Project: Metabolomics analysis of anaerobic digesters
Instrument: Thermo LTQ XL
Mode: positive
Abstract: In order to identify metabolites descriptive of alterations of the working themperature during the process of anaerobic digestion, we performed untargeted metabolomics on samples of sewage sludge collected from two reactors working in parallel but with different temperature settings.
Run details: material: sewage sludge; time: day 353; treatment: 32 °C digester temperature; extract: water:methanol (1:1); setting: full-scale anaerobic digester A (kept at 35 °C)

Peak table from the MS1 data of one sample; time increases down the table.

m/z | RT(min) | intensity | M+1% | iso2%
306.060 | 6.67 | 7.7e4 | 11 | -
502.373 | 6.67 | 1.7e4 | - | -
245.096 | 6.67 | 7.7e3 | - | -
342.212 | 6.68 | 3.6e4 | - | -
453.334 | 6.68 | 1.8e4 | - | -
453.325 | 6.68 | 1.7e4 | - | -
190.012 | 6.68 | 1.4e4 | - | -
64.015 | 6.70 | 1.8e5 | - | -
476.306 | 6.70 | 6.2e4 | 24 | -
497.234 | 6.70 | 2.0e4 | - | -
360.362 | 6.70 | 9.6e3 | - | -
225.054 | 6.70 | 8.8e3 | - | -
164.106 | 6.71 | 1.2e4 | - | -
326.157 | 6.71 | 1.1e4 | - | -
365.178 | 6.71 | 9.6e3 | - | -
101.071 | 6.73 | 1.8e5 | 5 | -
360.222 | 6.73 | 2.8e4 | - | -
381.152 | 6.73 | 2.1e4 | - | -
438.379 | 6.73 | 1.1e4 | - | -
326.066 | 6.73 | 8.7e3 | - | -
668.619 | 6.73 | 8.4e3 | - | -
286.310 | 6.73 | 8.3e3 | - | -
406.202 | 6.74 | 1.9e5 | 25 | -
357.392 | 6.74 | 1.1e4 | - | -
60.044 | 6.76 | 3.4e5 | - | -
64.015 | 6.76 | 1.8e5 | - | -
165.109 | 6.76 | 4.2e4 | 15 | -
113.071 | 6.76 | 2.0e4 | - | -
385.264 | 6.76 | 8.2e3 | - | -
332.331 | 6.77 | 4.6e4 | 22 | -
282.048 | 6.77 | 1.6e4 | - | -
268.097 | 6.77 | 1.5e4 | - | -
270.315 | 6.77 | 1.3e4 | - | -
363.141 | 6.77 | 1.2e4 | - | -
378.321 | 6.77 | 8.7e3 | - | -
244.093 | 6.79 | 5.6e4 | - | -
356.388 | 6.79 | 3.3e4 | - | -
111.066 | 6.79 | 2.8e4 | - | -
124.087 | 6.79 | 1.5e4 | - | -
83.060 | 6.79 | 1.2e4 | - | -
304.299 | 6.80 | 1.5e5 | 20 | -
328.321 | 6.80 | 3.2e4 | - | -
164.114 | 6.80 | 9.5e3 | - | -
151.096 | 6.80 | 7.4e3 | - | -
114.091 | 6.82 | 1.7e4 | - | -
300.289 | 6.83 | 2.7e5 | 14 | -
358.342 | 6.83 | 7.0e4 | 27 | -
112.896 | 6.83 | 1.2e4 | - | -
140.001 | 6.85 | 1.6e4 | - | -
474.290 | 6.85 | 1.5e4 | - | -
334.295 | 6.85 | 1.2e4 | - | -
325.073 | 6.85 | 1.2e4 | - | -
435.250 | 6.85 | 1.2e4 | - | -
513.230 | 6.85 | 8.2e3 | - | -
274.266 | 6.86 | 8.4e4 | - | -
274.238 | 6.86 | 1.7e4 | - | -
400.357 | 6.86 | 8.0e3 | - | -
286.273 | 6.88 | 3.5e4 | - | -
274.244 | 6.88 | 1.2e4 | - | -
274.301 | 6.89 | 1.2e4 | - | -
223.074 | 6.89 | 1.1e4 | - | -
272.258 | 6.91 | 1.3e5 | 19 | 28
64.015 | 6.91 | 1.3e5 | - | -
330.311 | 6.91 | 5.5e4 | 15 | -
287.116 | 6.91 | 5.4e4 | - | -
275.270 | 6.91 | 2.1e4 | - | -
112.888 | 6.91 | 1.2e4 | - | -
262.237 | 6.91 | 1.1e4 | - | -
479.276 | 6.91 | 9.9e3 | - | -
146.093 | 6.91 | 8.7e3 | - | -
242.237 | 6.91 | 8.4e3 | - | -
356.352 | 6.92 | 2.8e4 | - | -
212.118 | 6.92 | 1.1e4 | - | -
585.425 | 6.92 | 9.3e3 | - | -
316.296 | 6.94 | 2.5e4 | - | -
146.980 | 6.94 | 1.2e4 | - | -
391.353 | 6.94 | 7.5e3 | - | -
242.284 | 6.95 | 2.4e5 | 13 | -
368.425 | 6.95 | 2.3e5 | 24 | -
258.242 | 6.95 | 2.1e5 | 11 | -
113.071 | 6.95 | 1.5e4 | - | -
541.261 | 6.97 | 1.8e4 | - | -
256.257 | 6.97 | 8.8e3 | - | -
614.447 | 6.97 | 7.3e3 | - | -
268.097 | 6.98 | 1.4e4 | - | -
112.888 | 6.98 | 9.7e3 | - | -
274.241 | 6.98 | 8.7e3 | - | -
101.071 | 7.00 | 3.1e5 | - | -
165.109 | 7.00 | 5.3e4 | - | -
340.393 | 7.00 | 2.0e4 | - | -
482.405 | 7.00 | 1.2e4 | - | -
318.279 | 7.00 | 1.2e4 | - | -
284.098 | 7.01 | 5.8e4 | - | -
520.331 | 7.01 | 4.6e4 | 37 | -
411.321 | 7.01 | 7.7e3 | - | -
111.066 | 7.03 | 1.9e4 | - | -
298.346 | 7.03 | 1.0e4 | - | -
329.324 | 7.03 | 7.3e3 | - | -
312.362 | 7.04 | 1.7e4 | - | -
274.208 | 7.04 | 1.5e4 | - | -
274.339 | 7.04 | 1.2e4 | - | -
260.258 | 7.04 | 1.1e4 | - | -
284.331 | 7.06 | 6.5e4 | 18 | -
358.367 | 7.06 | 2.7e4 | - | -
322.055 | 7.06 | 1.9e4 | - | -
536.326 | 7.06 | 1.5e4 | - | -
527.384 | 7.06 | 1.2e4 | - | -
310.347 | 7.06 | 1.1e4 | - | -
146.094 | 7.06 | 1.0e4 | - | -
170.128 | 7.06 | 1.0e4 | - | -
313.154 | 7.06 | 9.1e3 | - | -
60.044 | 7.07 | 3.5e5 | - | -
64.015 | 7.07 | 1.9e5 | - | -
246.242 | 7.07 | 7.5e4 | 16 | -
118.086 | 7.07 | 5.5e4 | - | -
432.279 | 7.07 | 1.2e4 | - | -
225.134 | 7.07 | 1.1e4 | - | -
302.305 | 7.09 | 7.4e4 | - | -
74.096 | 7.09 | 6.1e4 | - | -
260.222 | 7.09 | 1.5e4 | - | -
316.320 | 7.09 | 9.0e3 | - | -
518.316 | 7.10 | 1.6e4 | - | -
330.336 | 7.12 | 4.4e4 | 31 | -
362.326 | 7.12 | 2.3e4 | - | -
256.300 | 7.12 | 1.4e4 | - | -
79.989 | 7.13 | 2.9e5 | - | -
117.113 | 7.13 | 9.3e3 | - | -
370.331 | 7.15 | 4.8e4 | - | -
192.141 | 7.15 | 1.7e4 | - | -
111.066 | 7.15 | 1.5e4 | - | -
303.308 | 7.15 | 1.3e4 | - | -
320.307 | 7.15 | 8.4e3 | - | -
286.150 | 7.15 | 7.5e3 | - | -
64.015 | 7.16 | 1.9e5 | - | -
244.263 | 7.16 | 1.2e5 | 17 | -
372.347 | 7.16 | 5.8e4 | 31 | -
419.276 | 7.16 | 1.4e4 | - | -
228.268 | 7.18 | 3.9e4 | - | -
164.102 | 7.18 | 1.3e4 | - | -
320.294 | 7.18 | 1.1e4 | - | -
214.253 | 7.19 | 2.7e4 | - | -
176.139 | 7.19 | 2.6e4 | - | -
325.227 | 7.19 | 1.4e4 | - | -
344.167 | 7.19 | 1.2e4 | - | -
260.258 | 7.19 | 1.2e4 | - | -
397.294 | 7.19 | 7.3e3 | - | -
165.109 | 7.21 | 9.2e4 | - | -
429.318 | 7.21 | 2.0e4 | - | -
81.987 | 7.21 | 1.9e4 | - | -
81.044 | 7.21 | 8.7e3 | - | -
218.211 | 7.22 | 5.4e4 | - | -
564.357 | 7.22 | 3.6e4 | 35 | -
262.201 | 7.22 | 1.8e4 | - | -
585.287 | 7.22 | 1.8e4 | - | -
371.265 | 7.22 | 1.6e4 | - | -
393.247 | 7.22 | 1.6e4 | - | -
371.334 | 7.22 | 1.4e4 | - | -
117.113 | 7.22 | 8.9e3 | - | -
195.122 | 7.22 | 8.8e3 | - | -
346.306 | 7.22 | 8.1e3 | - | -
200.237 | 7.24 | 4.6e4 | - | -
268.097 | 7.24 | 2.1e4 | - | -
526.430 | 7.24 | 8.6e3 | - | -
303.141 | 7.24 | 7.6e3 | - | -
288.253 | 7.25 | 1.0e5 | 23 | -
246.206 | 7.27 | 1.8e5 | - | -
334.295 | 7.27 | 9.5e4 | 19 | -
186.221 | 7.27 | 5.4e4 | - | -
419.277 | 7.27 | 1.6e4 | - | -
113.071 | 7.27 | 9.4e3 | - | -
219.215 | 7.27 | 7.7e3 | - | -
258.279 | 7.28 | 3.6e4 | - | -
580.353 | 7.28 | 1.6e4 | - | -
302.268 | 7.28 | 7.5e3 | - | -
74.096 | 7.30 | 7.5e4 | - | -
455.347 | 7.30 | 1.1e4 | - | -
316.196 | 7.31 | 1.4e4 | - | -
60.044 | 7.34 | 3.7e5 | - | -
124.095 | 7.34 | 1.1e4 | - | -
146.095 | 7.34 | 8.3e3 | - | -
719.467 | 7.36 | 1.1e4 | - | -
146.093 | 7.36 | 1.0e4 | - | -
164.106 | 7.37 | 3.6e4 | - | -
286.120 | 7.37 | 1.6e4 | - | -
286.106 | 7.37 | 1.2e4 | - | -
326.305 | 7.37 | 9.5e3 | - | -
459.350 | 7.37 | 7.5e3 | - | -
164.114 | 7.39 | 2.7e4 | - | -
96.921 | 7.39 | 1.4e4 | - | -
286.123 | 7.39 | 1.3e4 | - | -
81.987 | 7.39 | 1.1e4 | - | -
202.216 | 7.39 | 1.0e4 | - | -
334.273 | 7.39 | 9.4e3 | - | -
398.002 | 7.39 | 8.4e3 | - | -
104.107 | 7.39 | 7.2e3 | - | -
286.273 | 7.40 | 4.1e4 | - | -
629.313 | 7.40 | 1.5e4 | - | -
321.152 | 7.42 | 1.9e4 | - | -
391.284 | 7.42 | 7.7e3 | - | -
608.384 | 7.43 | 3.8e4 | 33 | -
59.059 | 7.43 | 1.8e4 | - | -
346.331 | 7.43 | 1.6e4 | - | -
265.154 | 7.43 | 8.0e3 | - | -
130.159 | 7.45 | 3.3e5 | 4 | -
64.015 | 7.45 | 2.1e5 | - | -
165.109 | 7.45 | 1.0e5 | - | -
268.103 | 7.45 | 1.7e4 | - | -
435.250 | 7.46 | 9.3e3 | - | -
232.190 | 7.46 | 7.5e3 | - | -
279.170 | 7.49 | 4.2e4 | - | -
164.107 | 7.49 | 4.1e4 | - | -
399.357 | 7.49 | 2.2e4 | - | -
285.290 | 7.49 | 2.0e4 | - | -
337.125 | 7.49 | 1.7e4 | - | -
479.276 | 7.49 | 8.6e3 | - | -
267.172 | 7.49 | 7.4e3 | - | -
228.232 | 7.52 | 7.8e3 | - | -
415.324 | 7.54 | 1.0e4 | - | -
81.044 | 7.54 | 8.9e3 | - | -
717.467 | 7.55 | 3.5e5 | 39 | 8
737.565 | 7.55 | 1.3e5 | 39 | -
361.229 | 7.55 | 5.0e4 | 36 | -
360.737 | 7.55 | 4.7e4 | - | -
698.485 | 7.55 | 3.0e4 | 107 | -
755.430 | 7.55 | 1.8e4 | - | -
378.321 | 7.55 | 1.3e4 | - | -
163.968 | 7.55 | 1.2e4 | - | -
258.242 | 7.55 | 9.6e3 | - | -
194.682 | 7.55 | 9.5e3 | - | -
340.259 | 7.57 | 1.3e5 | 27 | -
319.115 | 7.57 | 5.9e4 | 17 | -
268.097 | 7.57 | 2.5e4 | - | -
325.073 | 7.57 | 1.5e4 | - | -
204.995 | 7.57 | 1.3e4 | - | -
288.117 | 7.57 | 1.2e4 | - | -
606.369 | 7.57 | 9.8e3 | - | -
298.186 | 7.58 | 4.9e4 | - | -
358.270 | 7.58 | 1.8e4 | - | -
501.785 | 7.58 | 1.7e4 | - | -
112.895 | 7.58 | 1.7e4 | - | -
146.093 | 7.58 | 1.5e4 | - | -
652.411 | 7.60 | 2.8e4 | 37 | -
265.154 | 7.60 | 2.1e4 | - | -
279.159 | 7.60 | 1.6e4 | - | -
673.339 | 7.60 | 1.6e4 | - | -
780.456 | 7.60 | 1.3e4 | - | -
398.002 | 7.60 | 1.1e4 | - | -
56.049 | 7.60 | 8.4e3 | - | -
753.436 | 7.61 | 4.9e4 | 41 | -
286.106 | 7.61 | 1.6e4 | - | -
164.106 | 7.63 | 2.9e4 | - | -
719.477 | 7.63 | 1.7e4 | - | -
382.028 | 7.63 | 1.1e4 | - | -
624.379 | 7.64 | 1.3e4 | - | -
83.060 | 7.64 | 1.1e4 | - | -
260.221 | 7.65 | 1.8e4 | - | -
455.348 | 7.65 | 1.5e4 | - | -
197.164 | 7.65 | 1.4e4 | - | -
66.149 | 7.65 | 1.0e4 | - | -
165.109 | 7.70 | 1.2e5 | - | -
289.096 | 7.71 | 3.0e4 | - | -
391.284 | 7.71 | 1.2e4 | - | -
289.113 | 7.71 | 1.1e4 | - | -
60.044 | 7.73 | 3.8e5 | - | -
79.989 | 7.73 | 3.7e5 | - | -
64.015 | 7.73 | 2.3e5 | - | -
155.154 | 7.73 | 3.1e4 | - | -
717.368 | 7.73 | 1.2e4 | - | -
697.441 | 7.73 | 7.8e3 | - | -
370.331 | 7.74 | 9.5e3 | - | -
161.107 | 7.79 | 4.2e4 | - | -
144.080 | 7.79 | 2.1e4 | - | -
199.180 | 7.79 | 1.2e4 | - | -
122.096 | 7.79 | 8.3e3 | - | -
251.069 | 7.79 | 8.2e3 | - | -
145.097 | 7.79 | 7.9e3 | - | -
64.015 | 7.80 | 2.7e5 | - | -
246.206 | 7.80 | 1.9e5 | 12 | -
287.116 | 7.80 | 1.1e5 | 11 | -
696.437 | 7.80 | 2.2e4 | - | -
178.125 | 7.80 | 1.4e4 | - | -
389.713 | 7.80 | 1.4e4 | - | -
124.086 | 7.80 | 1.2e4 | - | -
364.091 | 7.80 | 1.1e4 | - | -
166.113 | 7.80 | 1.1e4 | - | -
82.970 | 7.80 | 7.3e3 | - | -
74.096 | 7.82 | 8.3e4 | - | -
111.091 | 7.82 | 1.2e4 | - | -
668.407 | 7.82 | 1.1e4 | - | -
281.116 | 7.82 | 9.1e3 | - | -
689.336 | 7.82 | 9.0e3 | - | -
267.171 | 7.82 | 7.7e3 | - | -
344.254 | 7.83 | 1.8e4 | - | -
144.080 | 7.83 | 1.4e4 | - | -
212.086 | 7.83 | 9.4e3 | - | -
111.066 | 7.83 | 8.0e3 | - | -
164.114 | 7.85 | 4.2e4 | - | -
164.118 | 7.85 | 2.4e4 | - | -
370.179 | 7.85 | 1.1e4 | - | -
372.347 | 7.86 | 1.2e4 | - | -
740.464 | 7.86 | 1.1e4 | - | -
69.044 | 7.86 | 1.1e4 | - | -
379.248 | 7.88 | 2.3e4 | 47 | -
414.321 | 7.88 | 1.7e4 | - | -
165.109 | 7.89 | 2.0e5 | - | -
463.302 | 7.89 | 1.5e4 | - | -
164.079 | 7.89 | 1.3e4 | - | -
391.284 | 7.89 | 9.2e3 | - | -
164.099 | 7.89 | 8.8e3 | - | -
382.028 | 7.91 | 1.1e4 | - | -
104.107 | 7.91 | 8.8e3 | - | -
79.989 | 7.94 | 3.8e5 | - | -
64.015 | 7.94 | 2.3e5 | - | -
368.752 | 7.94 | 1.5e4 | - | -
207.159 | 7.94 | 8.1e3 | - | -
101.073 | 7.95 | 1.1e4 | - | -
358.288 | 7.97 | 1.3e4 | - | -
189.032 | 7.97 | 1.2e4 | - | -
401.262 | 7.98 | 4.6e4 | 39 | -
286.120 | 7.98 | 2.2e4 | - | -
411.726 | 7.98 | 1.5e4 | - | -
360.765 | 7.98 | 9.9e3 | - | -
165.965 | 7.98 | 9.0e3 | - | -
372.347 | 7.98 | 9.0e3 | - | -
60.044 | 7.98 | 8.8e3 | - | -
60.057 | 7.98 | 8.0e3 | - | -
380.301 | 8.00 | 2.3e4 | - | -
784.492 | 8.00 | 1.1e4 | - | -
286.128 | 8.00 | 8.3e3 | - | -
390.765 | 8.01 | 2.5e4 | - | -
96.921 | 8.01 | 1.1e4 | - | -
101.067 | 8.01 | 9.4e3 | - | -
81.988 | 8.03 | 2.1e4 | - | -
60.044 | 8.04 | 3.8e5 | - | -
165.109 | 8.04 | 1.8e5 | 5 | -
166.106 | 8.04 | 1.0e5 | - | -
178.122 | 8.04 | 2.0e4 | - | -
288.117 | 8.04 | 1.3e4 | - | -
81.044 | 8.04 | 1.2e4 | - | -
180.138 | 8.04 | 1.0e4 | - | -
225.134 | 8.06 | 1.0e4 | - | -
243.287 | 8.06 | 9.9e3 | - | -
500.380 | 8.06 | 8.6e3 | - | -
334.274 | 8.06 | 8.1e3 | - | -
79.989 | 8.07 | 3.7e5 | - | -
423.275 | 8.07 | 2.9e4 | - | -
482.404 | 8.07 | 8.3e3 | - | -
262.201 | 8.07 | 7.4e3 | - | -
164.106 | 8.09 | 6.6e4 | - | -
472.316 | 8.09 | 6.1e4 | 65 | -
453.343 | 8.09 | 5.7e4 | 63 | -
402.313 | 8.09 | 2.1e4 | 82 | -
286.106 | 8.09 | 2.0e4 | - | -
483.813 | 8.09 | 7.4e3 | - | -
245.186 | 8.10 | 1.7e5 | 12 | -
263.142 | 8.10 | 2.3e4 | - | -
150.094 | 8.10 | 1.1e4 | - | -
444.204 | 8.10 | 8.2e3 | - | -
366.202 | 8.10 | 7.8e3 | - | -
165.109 | 8.12 | 1.8e5 | - | -
423.777 | 8.12 | 1.7e4 | - | -
433.740 | 8.12 | 1.7e4 | 40 | -
253.085 | 8.12 | 1.6e4 | - | -
138.091 | 8.13 | 3.6e4 | - | -
464.335 | 8.13 | 1.1e4 | - | -
138.938 | 8.13 | 8.7e3 | - | -
121.064 | 8.13 | 7.9e3 | - | -
109.076 | 8.15 | 2.9e4 | - | -
114.091 | 8.15 | 1.8e4 | - | -
412.778 | 8.15 | 1.6e4 | - | -
268.104 | 8.15 | 1.1e4 | - | -
456.254 | 8.15 | 1.1e4 | - | -
475.325 | 8.15 | 9.6e3 | - | -
316.223 | 8.15 | 7.8e3 | - | -
466.217 | 8.15 | 7.5e3 | - | -
123.089 | 8.16 | 3.0e4 | - | -
434.791 | 8.16 | 1.8e4 | - | -
463.302 | 8.16 | 1.3e4 | - | -
146.099 | 8.16 | 1.1e4 | - | -
164.116 | 8.18 | 2.7e4 | - | -
60.063 | 8.18 | 2.1e4 | - | -
424.327 | 8.18 | 2.0e4 | 80 | -
309.181 | 8.18 | 7.5e3 | - | -
455.752 | 8.19 | 1.7e4 | - | -
295.165 | 8.19 | 1.3e4 | - | -
398.002 | 8.19 | 8.1e3 | - | -
165.109 | 8.21 | 2.2e5 | - | -
166.106 | 8.21 | 1.4e5 | - | -
118.086 | 8.21 | 6.5e4 | - | -
445.287 | 8.21 | 3.6e4 | 46 | -
146.093 | 8.21 | 2.2e4 | - | -
409.259 | 8.21 | 1.8e4 | - | -
457.306 | 8.21 | 1.4e4 | - | -
419.723 | 8.21 | 1.1e4 | - | -
290.269 | 8.21 | 8.0e3 | - | -
446.339 | 8.22 | 1.8e4 | 61 | -
164.049 | 8.22 | 1.3e4 | - | -
288.118 | 8.22 | 1.1e4 | - | -
100.112 | 8.22 | 1.0e4 | - | -
346.233 | 8.22 | 9.8e3 | - | -
